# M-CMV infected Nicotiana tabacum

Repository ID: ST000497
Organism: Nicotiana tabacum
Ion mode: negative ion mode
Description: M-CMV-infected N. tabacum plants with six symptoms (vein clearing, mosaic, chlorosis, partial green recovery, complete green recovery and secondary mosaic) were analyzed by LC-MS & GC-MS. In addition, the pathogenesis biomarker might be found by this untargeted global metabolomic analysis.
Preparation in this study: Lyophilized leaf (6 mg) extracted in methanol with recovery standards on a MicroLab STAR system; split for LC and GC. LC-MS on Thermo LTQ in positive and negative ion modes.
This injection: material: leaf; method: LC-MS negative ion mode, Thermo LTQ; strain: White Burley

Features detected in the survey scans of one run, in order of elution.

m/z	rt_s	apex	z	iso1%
837.1	375	4.3e3	-	-
913.5	375	2.3e3	-	-
698.6	375	7.9e2	-	-
208.1	375	7.5e2	-	-
920.7	375	3.5e3	-	-
965.5	375	1.7e3	-	-
824.0	375	6.9e2	-	-
877.9	375	6.8e2	-	-
897.8	376	1.9e3	-	-
118.1	376	1.6e3	-	-
971.1	376	8.5e2	-	-
212.0	376	1.2e3	-	-
769.5	376	8.2e2	-	-
489.4	376	7.7e2	-	-
278.5	376	7.2e2	-	-
401.0	377	5.8e3	-	-
243.0	377	3.6e3	-	-
924.8	377	6.8e2	-	-
484.7	377	1.6e3	-	-
156.1	377	1.2e3	-	-
249.1	377	1.0e3	-	-
315.2	377	7.8e2	-	-
338.7	377	6.7e2	-	-
328.5	378	3.2e3	-	-
257.1	378	1.2e3	-	-
409.7	378	1.2e3	-	-
417.0	378	1.1e3	-	-
384.7	378	9.2e2	-	-
203.0	378	9.0e2	-	-
356.8	378	4.9e3	-	-
250.8	378	4.6e3	-	-
440.6	378	3.3e3	-	-
334.7	378	2.9e3	-	-
432.5	378	9.9e2	-	-
418.8	378	9.3e2	-	-
546.8	378	9.3e2	-	-
364.8	378	9.1e2	-	-
456.7	378	9.1e2	-	-
378.6	378	9.1e2	-	-
387.9	378	9.1e2	-	-
524.0	378	8.7e2	-	-
386.2	378	7.6e2	-	-
300.5	378	7.2e2	-	-
254.5	379	3.7e3	-	-
272.8	379	1.7e3	-	-
418.0	379	1.3e3	-	-
312.7	379	1.2e3	-	-
314.9	379	1.1e3	-	-
264.3	379	1.1e3	-	-
244.0	379	8.5e2	-	-
395.0	379	8.2e2	-	-
478.7	379	7.8e2	-	-
379.0	379	7.8e2	-	-
388.6	379	7.1e2	-	-
428.9	379	6.8e2	-	-
334.3	379	2.9e3	-	-
524.5	379	1.1e3	1	55
368.0	379	8.1e2	-	-
250.2	380	2.3e3	-	-
440.0	380	1.8e3	-	-
272.4	380	1.1e3	-	-
433.0	380	7.8e2	-	-
396.0	380	6.7e2	-	-
144.1	380	2.9e3	-	-
350.5	380	1.2e3	-	-
402.9	380	7.5e2	-	-
691.6	380	7.2e2	-	-
538.9	381	1.1e3	-	-
244.9	381	1.0e3	-	-
482.6	381	7.1e2	-	-
386.7	381	7.1e2	-	-
320.8	381	8.2e2	-	-
356.3	382	1.5e3	-	-
366.7	382	9.7e2	-	-
296.4	382	6.9e2	-	-
390.7	382	7.4e2	-	-
290.9	382	7.0e2	-	-
146.0	383	4.9e3	-	-
160.2	383	1.9e3	-	-
206.9	383	1.3e3	-	-
231.0	384	8.8e2	-	-
330.7	384	7.9e2	-	-
258.9	384	9.0e2	-	-
127.0	385	3.6e3	-	-
111.1	386	2.4e3	-	-
272.5	386	8.8e2	-	-
247.0	386	7.1e2	-	-
120.1	386	1.8e3	-	-
206.2	386	1.1e3	-	-
266.9	388	1.2e3	-	-
88.2	389	3.1e3	-	-
258.5	389	8.4e2	-	-
400.4	390	6.8e2	-	-
250.3	390	1.5e3	-	-
226.1	390	8.3e2	-	-
316.9	390	8.2e2	-	-
192.9	391	2.0e3	-	-
178.3	392	2.0e3	-	-
299.1	392	6.9e2	-	-
81.0	393	3.2e3	-	-
324.9	393	7.3e2	-	-
228.3	394	1.4e3	-	-
266.9	394	9.4e2	-	-
192.3	395	1.8e3	-	-
86.3	397	2.3e3	-	-
236.7	398	2.0e3	-	-
228.2	398	7.8e2	-	-
236.3	398	2.0e3	-	-
266.4	400	6.7e2	-	-
206.5	401	7.5e2	-	-
244.6	402	7.4e2	-	-
278.7	405	7.6e2	-	-
236.2	405	8.9e2	-	-
237.0	406	8.1e2	-	-
96.1	436	1.0e3	-	-
178.2	437	1.3e3	-	-
222.2	440	1.5e3	-	-
178.3	442	1.8e3	-	-
244.5	443	7.1e2	-	-
156.2	447	7.8e2	-	-
